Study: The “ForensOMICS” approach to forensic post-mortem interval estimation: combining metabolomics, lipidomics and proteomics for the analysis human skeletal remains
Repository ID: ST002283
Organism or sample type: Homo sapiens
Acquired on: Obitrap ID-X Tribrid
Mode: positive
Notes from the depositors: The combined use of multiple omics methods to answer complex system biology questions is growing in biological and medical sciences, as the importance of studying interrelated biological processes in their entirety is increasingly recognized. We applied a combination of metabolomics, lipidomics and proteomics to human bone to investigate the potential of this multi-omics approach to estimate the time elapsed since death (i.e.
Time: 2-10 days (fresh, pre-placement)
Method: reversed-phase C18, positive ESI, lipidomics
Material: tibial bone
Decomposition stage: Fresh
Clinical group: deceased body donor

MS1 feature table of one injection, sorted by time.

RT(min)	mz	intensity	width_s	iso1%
7.66	822.6834	1.1e6	9	69
7.66	959.7185	1.0e6	28	-
7.66	969.8142	1.0e6	21	-
7.66	1010.8221	1.0e6	17	-
7.66	874.7147	9.3e5	21	-
7.66	1016.8178	8.7e5	20	-
7.66	859.1046	7.6e5	12	-
7.66	821.6705	7.1e5	9	-
7.66	995.8309	6.7e5	27	-
7.66	408.3696	6.7e5	3	-
7.66	801.5853	6.5e5	14	-
7.67	651.4564	9.8e5	4	-
7.67	593.0891	9.8e5	10	-
7.68	582.5102	1.3e6	9	-
7.68	568.4013	1.3e6	8	-
7.70	806.6150	1.1e6	6	-
7.70	700.5717	1.0e6	4	45
7.72	1014.8157	2.1e6	13	70
7.72	1042.8477	1.7e6	13	-
7.72	1019.7707	1.1e6	12	-
7.72	828.6542	7.9e5	6	74
7.72	900.7327	7.6e5	11	-
7.73	854.6719	3.1e6	7	-
7.73	915.6917	2.1e6	16	-
7.73	1068.8652	9.2e5	12	-
7.73	1045.7882	9.1e5	14	-
7.73	842.7076	8.7e5	7	-
7.73	947.6946	8.5e5	14	-
7.73	827.6001	8.0e5	22	-
7.73	643.9090	7.4e5	21	-
7.73	439.3836	7.1e5	64	-
7.73	666.1326	7.0e5	12	-
7.73	745.6240	7.0e5	3	-
7.73	794.6137	6.9e5	18	-
7.73	878.6710	6.9e5	19	-
7.73	856.6820	6.6e5	6	-
7.74	1098.0148	9.9e5	3	69
7.74	583.4113	8.7e5	15	-
7.74	820.6305	8.3e5	8	-
7.74	710.5939	6.8e5	10	-
7.75	1076.0329	1.1e6	3	75
7.75	583.5783	8.3e5	5	-
7.76	942.7421	3.1e6	10	-
7.76	855.6746	1.6e6	7	-
7.76	770.6145	1.6e6	8	59
7.76	781.6685	1.6e6	5	-
7.76	820.6671	8.7e5	31	-
7.76	753.6405	8.4e5	9	-
7.76	714.5888	7.7e5	6	-
7.76	713.0111	7.0e5	9	-
7.76	887.7334	6.6e5	23	-
7.77	1040.8344	1.7e6	9	79
7.77	594.5106	1.2e6	5	-
7.77	698.5943	9.4e5	7	-
7.77	914.7083	7.9e5	16	-
7.77	737.6131	7.9e5	7	-
7.77	731.5443	7.2e5	7	-
7.78	873.6808	1.2e6	7	-
7.78	566.4790	1.2e6	4	-
7.78	598.0868	7.7e5	27	-
7.80	608.5263	3.5e6	6	42
7.80	868.7233	3.1e6	21	63
7.80	782.6516	1.7e6	12	45
7.80	810.6832	1.2e6	7	60
7.80	809.6340	1.2e6	11	-
7.80	764.6049	1.0e6	5	55
7.80	842.6695	7.2e5	7	79
7.81	718.5761	3.0e6	6	41
7.81	754.6179	2.4e6	9	42
7.81	724.6100	1.4e6	8	-
7.81	740.6048	8.8e5	10	55
7.81	748.5838	8.7e5	4	-
7.82	583.0768	7.9e5	11	-
7.84	564.5362	1.6e6	6	41
7.84	546.5259	9.4e5	5	-
7.84	757.5599	8.0e5	6	-
7.84	849.6631	7.2e5	5	-
7.85	775.6055	6.5e5	6	-
7.86	976.8165	3.2e6	13	-
7.86	993.8158	3.1e6	14	-
7.86	1024.8391	3.0e6	13	69
7.86	780.6359	2.5e6	8	65
7.86	998.8235	2.3e6	13	57
7.86	834.6462	2.2e6	8	39
7.86	808.6685	1.8e6	10	-
7.86	1052.8703	1.5e6	9	70
7.86	836.6995	1.4e6	5	55
7.86	1003.7762	1.2e6	17	-
7.86	1029.7929	1.2e6	20	88
7.86	1126.8322	9.7e5	15	-
7.86	900.6977	9.5e5	24	-
7.86	813.6635	9.0e5	24	-
7.86	968.1676	8.8e5	26	-
7.86	1170.8583	8.7e5	14	-
7.86	779.6545	8.6e5	7	-
7.86	875.7157	8.6e5	25	-
7.86	933.7193	7.5e5	10	-
7.86	907.7792	7.1e5	5	-
7.86	969.8148	7.0e5	6	-
7.86	628.4646	6.9e5	9	-
7.86	672.4911	6.7e5	11	-
7.87	985.7336	6.6e5	18	-
7.88	745.6237	2.2e6	6	55
7.88	774.6022	1.2e6	6	-
7.89	744.5889	2.4e6	7	37
7.89	710.5939	1.3e6	4	-
7.89	563.7391	1.1e6	7	-
7.89	997.7733	8.1e5	24	-
7.89	568.7360	7.0e5	3	92
7.90	861.6694	2.0e6	24	-
7.90	774.5429	1.6e6	8	-
7.90	622.4408	9.5e5	17	-
7.90	848.6990	8.0e5	18	-
7.90	989.6797	7.8e5	6	-
7.91	784.6306	2.7e6	10	51
7.91	811.6492	2.5e6	19	-
7.91	734.5226	2.4e6	9	-
7.91	964.7152	2.3e6	3	-
7.91	832.6360	2.3e6	7	-
7.91	902.6294	1.3e6	24	-
7.91	690.9978	1.0e6	41	-
7.91	888.6134	9.6e5	7	-
7.91	1012.7792	8.9e5	9	-
7.91	909.6247	8.4e5	2	-
7.91	837.0917	8.2e5	23	-
7.92	646.9716	7.8e5	9	-
7.92	859.1046	7.5e5	10	-
7.93	751.5555	1.1e6	6	-
7.94	924.6424	1.3e6	10	-
7.94	706.4959	1.2e6	6	-
7.94	797.6565	1.1e6	6	-
7.94	757.0369	7.7e5	27	-
7.94	680.8076	6.5e5	3	-
7.95	722.5279	1.6e6	6	61
7.96	607.3911	1.0e6	5	-
7.96	731.4927	1.0e6	6	54
7.96	750.5228	7.4e5	3	-
7.97	778.6201	4.4e6	12	43
7.97	736.6098	3.8e6	5	39
7.97	773.5391	3.3e6	8	-
7.97	534.0534	2.3e6	5	-
7.97	848.6614	2.1e6	6	56
7.97	781.6678	1.8e6	4	50
7.97	819.5127	1.7e6	4	-
7.97	880.6872	1.7e6	22	-
7.97	909.2400	1.5e6	9	-
7.97	707.4950	1.4e6	6	-
7.97	721.5083	1.2e6	6	-
7.97	524.3755	9.8e5	17	-
7.97	621.3944	9.6e5	19	-
7.97	656.5323	9.4e5	29	-
7.97	870.7329	9.0e5	20	-
7.97	469.3941	8.8e5	11	-
7.97	856.6800	8.7e5	14	-
7.97	775.9878	7.9e5	23	-
7.97	684.5410	7.8e5	6	-
7.97	709.9485	6.9e5	43	-
7.97	599.3807	6.6e5	6	-
7.98	554.0604	9.1e5	13	-
7.98	866.6005	8.1e5	18	-
7.99	568.7361	1.4e6	3	-
7.99	825.6998	1.1e6	19	-
7.99	540.4116	9.2e5	13	-
7.99	567.0281	8.8e5	12	-
7.99	983.7053	8.7e5	19	-
7.99	779.0499	8.3e5	8	-
7.99	931.6371	8.1e5	6	-
7.99	363.3116	8.0e5	36	-
7.99	771.6417	7.8e5	4	-
7.99	801.0625	7.7e5	6	-
7.99	612.7623	7.0e5	6	-
8.00	880.6161	1.4e6	9	-
8.00	910.1257	1.1e6	10	-
8.00	643.4076	8.6e5	16	-
8.00	731.9616	7.8e5	33	-
8.01	762.6254	3.6e6	10	41
8.01	908.2393	1.9e6	9	-
8.01	1008.8426	1.7e6	15	-
8.01	651.1224	1.6e6	2	-
8.01	910.2385	1.5e6	8	69
8.01	713.0110	1.1e6	12	-
8.01	1126.8317	1.0e6	4	-
8.01	1036.8735	7.8e5	11	-
8.01	668.9846	7.7e5	10	-
8.01	788.6435	7.6e5	4	-
8.01	1013.7955	7.3e5	15	-
8.01	982.8320	7.2e5	7	-
8.01	873.6795	7.0e5	7	-
8.01	729.5951	6.9e5	23	-
8.02	698.5576	4.0e6	5	52
8.02	807.6835	2.3e6	5	43
8.02	812.6585	1.9e6	21	-
8.02	803.6015	1.1e6	9	-
8.02	742.6188	6.9e5	9	-
8.03	897.6799	1.4e6	25	-
8.04	772.6179	3.1e6	16	50
8.04	710.5576	1.5e6	9	-
8.04	888.6930	1.1e6	31	-
8.04	687.9350	9.1e5	9	-
8.04	868.6855	8.6e5	4	-
8.04	770.6067	7.6e5	5	-
8.04	523.0023	6.9e5	6	-
8.05	826.6762	3.5e6	11	47
8.05	828.6566	2.1e6	5	71
8.05	424.3647	1.5e6	96	-
8.05	793.0652	1.4e6	6	-
8.05	815.0788	1.3e6	12	-
8.05	607.7650	1.1e6	7	-
8.05	841.6933	1.1e6	11	-
8.05	842.6706	8.5e5	26	-
8.05	881.1178	7.7e5	6	-
8.05	598.0868	7.6e5	9	-
8.05	651.4570	7.5e5	4	-
8.05	557.4458	7.2e5	24	-
8.06	540.5361	4.2e6	4	36
8.06	853.6957	1.1e6	15	-
8.06	584.4379	9.2e5	20	-
8.06	929.7461	7.0e5	5	-
8.06	859.1050	6.8e5	9	-
8.07	782.6495	7.5e5	3	-
8.07	612.4286	6.7e5	5	-
8.08	838.6750	2.6e6	20	-
8.08	804.6362	2.6e6	11	48
8.08	866.7077	2.5e6	18	-
8.08	834.6144	1.0e6	17	-
8.08	957.6988	8.1e5	16	-
8.08	832.6695	8.1e5	15	-
8.08	601.4719	7.9e5	18	-
8.08	552.3531	7.1e5	4	-
8.08	898.6857	6.8e5	13	-
8.08	680.8077	6.7e5	6	-
8.08	537.5365	6.6e5	4	-
8.08	782.6145	9.3e5	5	-
8.08	539.3850	8.7e5	14	-
8.08	789.6146	6.8e5	10	-
8.10	712.5726	1.2e6	4	-
8.10	597.7523	1.1e6	40	-
8.11	862.6766	3.3e6	10	66
8.11	1009.8471	1.1e6	12	-
8.11	711.5614	9.0e5	9	-
8.12	851.7141	3.3e6	20	38
8.12	806.6506	2.1e6	13	55
8.12	924.7007	2.1e6	15	-
8.12	738.5886	1.1e6	5	73
8.12	1082.8053	9.9e5	26	-
8.12	837.0915	9.1e5	18	-
8.12	981.8205	8.5e5	5	-
8.12	848.2723	7.7e5	3	-
8.12	849.2733	7.6e5	3	79
8.13	800.6250	1.6e6	5	71
8.14	833.6992	9.9e5	3	-
8.14	519.3780	9.4e5	39	-
8.14	534.3884	8.1e5	12	-
8.15	788.6426	1.7e6	4	-
8.16	917.7109	2.3e6	11	-
8.16	736.5737	1.1e6	4	57
8.16	781.6362	1.0e6	16	-
8.16	1007.8319	1.0e6	20	-
8.16	914.7092	9.4e5	25	-
8.16	790.6553	8.6e5	6	-
8.16	776.6404	8.2e5	16	-
8.16	710.5943	3.0e6	15	-
8.16	826.6403	1.5e6	6	69
8.16	980.8179	1.3e6	16	-
8.16	665.4207	1.0e6	32	-
8.16	924.6423	9.5e5	6	-
8.16	628.4642	8.1e5	11	-
8.16	651.1223	8.0e5	7	-
8.18	552.5362	2.0e6	5	40
8.18	942.7912	1.7e6	18	-
8.18	583.4115	8.8e5	24	-
8.18	1000.7443	7.3e5	12	-
8.18	888.6124	6.9e5	5	-
8.19	750.5889	3.2e6	5	65
8.19	738.6248	1.9e6	11	48
8.19	1006.8295	1.5e6	23	-
8.19	711.5976	1.3e6	16	-
8.19	539.3851	1.1e6	9	-
8.19	534.5257	1.1e6	5	-
8.20	932.7185	1.1e6	19	-
8.20	808.6663	9.1e5	3	-
8.20	622.4411	9.0e5	11	-
8.20	1147.3282	7.1e5	2	-
8.21	768.6355	3.8e6	7	55
8.21	726.5885	2.6e6	5	40
8.21	797.6692	1.2e6	9	-
8.22	540.4117	6.9e5	10	-
8.22	509.7001	6.7e5	12	-
8.23	977.7469	6.6e5	8	-
8.24	550.6297	3.0e6	5	45
8.24	829.6603	6.7e5	4	-
8.25	752.6039	3.7e6	13	49
8.25	765.6440	9.6e5	14	-
8.26	822.6817	2.7e6	20	-
8.26	737.6134	1.8e6	12	-
8.26	810.6000	6.7e5	2	-
8.26	998.7854	8.7e5	22	-
8.26	666.1327	6.7e5	4	-
8.27	814.6345	7.2e5	10	-
8.28	736.6100	3.5e6	16	-
8.28	891.7113	3.2e6	8	-
8.28	923.6951	3.2e6	17	-
8.28	909.7187	3.1e6	56	-
8.28	821.6699	3.1e6	16	-
8.28	782.6163	3.1e6	5	53
8.28	958.8047	2.5e6	8	77
8.28	856.6861	2.2e6	6	57
8.28	979.7633	1.9e6	44	-
8.28	1009.7438	1.8e6	5	-
8.28	827.7136	1.7e6	18	-
8.28	855.6744	1.6e6	6	-
8.28	797.4989	1.1e6	53	-
8.28	781.6223	9.9e5	4	-
8.28	984.8060	9.9e5	30	-
8.28	776.5736	9.5e5	7	-
8.28	1082.8064	8.6e5	7	-
8.28	596.5102	8.5e5	14	-
8.28	584.4742	8.3e5	14	-
8.28	469.3939	8.2e5	8	-
8.28	729.5946	7.8e5	6	-
8.28	646.9711	7.6e5	12	-
8.28	716.5527	7.6e5	6	-
8.28	859.1053	7.1e5	11	-
8.28	601.4723	6.6e5	9	-
8.29	840.6554	8.9e5	8	-
8.30	818.6514	3.9e6	14	-
8.30	607.7651	8.4e5	14	-
8.30	583.0771	8.2e5	8	-
8.31	753.6419	7.0e5	5	-
8.32	890.7084	4.0e6	10	-
8.32	714.5892	1.3e6	4	52
8.32	523.0023	7.3e5	9	-
8.32	877.6659	7.1e5	6	-
8.32	682.5627	6.9e5	9	-
8.33	808.6314	2.1e6	9	47
8.33	833.6485	1.6e6	7	58
8.33	524.7099	7.8e5	11	-
8.33	568.7358	7.6e5	13	-
8.34	803.6639	8.5e5	4	-
8.37	728.6030	4.0e6	5	52
8.37	598.0870	8.1e5	12	-
8.37	713.6119	6.7e5	4	-
8.37	726.6252	3.3e6	4	-
8.37	762.6252	2.4e6	12	-
8.37	819.6544	2.0e6	14	-
8.37	1010.7494	1.0e6	44	-
8.37	753.9743	9.5e5	11	-
8.37	740.6399	8.0e5	4	-
8.37	1028.7772	7.0e5	24	-
8.37	984.7464	6.9e5	15	-
8.38	1124.8251	4.1e6	5	59
8.38	1080.7987	3.8e6	6	73
8.38	816.6413	2.9e6	6	47
8.38	879.6126	2.8e6	7	-
8.38	1008.7405	2.3e6	22	-
8.38	1184.8463	2.1e6	5	-
8.38	866.0987	1.6e6	4	-
8.38	1097.7974	1.5e6	5	-
8.38	700.5578	1.3e6	4	-
8.38	958.7340	9.5e5	36	-
8.38	877.6656	9.0e5	4	-
8.38	866.6001	7.6e5	14	-
8.38	779.0504	7.5e5	5	-
8.38	725.6122	6.8e5	10	-
8.39	904.6931	4.2e6	7	-
8.39	1037.7751	2.9e6	7	-
8.39	901.6263	2.7e6	3	98
8.39	1052.7669	2.6e6	8	64
8.39	778.6198	2.5e6	6	45
8.39	848.6972	2.5e6	19	66
8.39	843.5841	2.2e6	7	47
8.39	924.1409	2.1e6	4	-
8.39	1141.8225	1.8e6	4	-
8.39	712.6090	1.7e6	5	-
8.39	790.5889	1.6e6	4	-
8.39	907.7028	1.5e6	30	-
8.39	822.5745	1.5e6	9	-
8.39	945.6506	1.4e6	5	-
8.39	708.5786	1.4e6	16	53
8.39	933.7178	1.2e6	11	-
8.39	709.4466	1.2e6	17	63
8.39	731.9617	1.1e6	6	-
8.39	931.6360	1.0e6	4	-
8.39	1018.8278	1.0e6	19	-
8.39	829.6172	1.0e6	12	-
8.39	491.8773	9.9e5	5	-
8.39	798.0002	9.1e5	2	-
8.39	687.9354	8.7e5	13	-
8.39	549.4887	8.1e5	5	-
8.39	863.5368	8.1e5	3	-
8.39	757.0372	8.0e5	5	-
8.39	601.4713	7.9e5	10	-
8.39	791.6600	6.6e5	5	-
8.40	994.7546	3.2e6	12	66
8.40	956.7851	1.8e6	16	69
8.40	763.6282	1.5e6	10	-
8.40	369.3530	1.3e6	5	-
8.40	926.7608	9.0e5	6	-
8.40	621.3940	8.1e5	21	-
8.41	660.5573	9.6e5	7	-
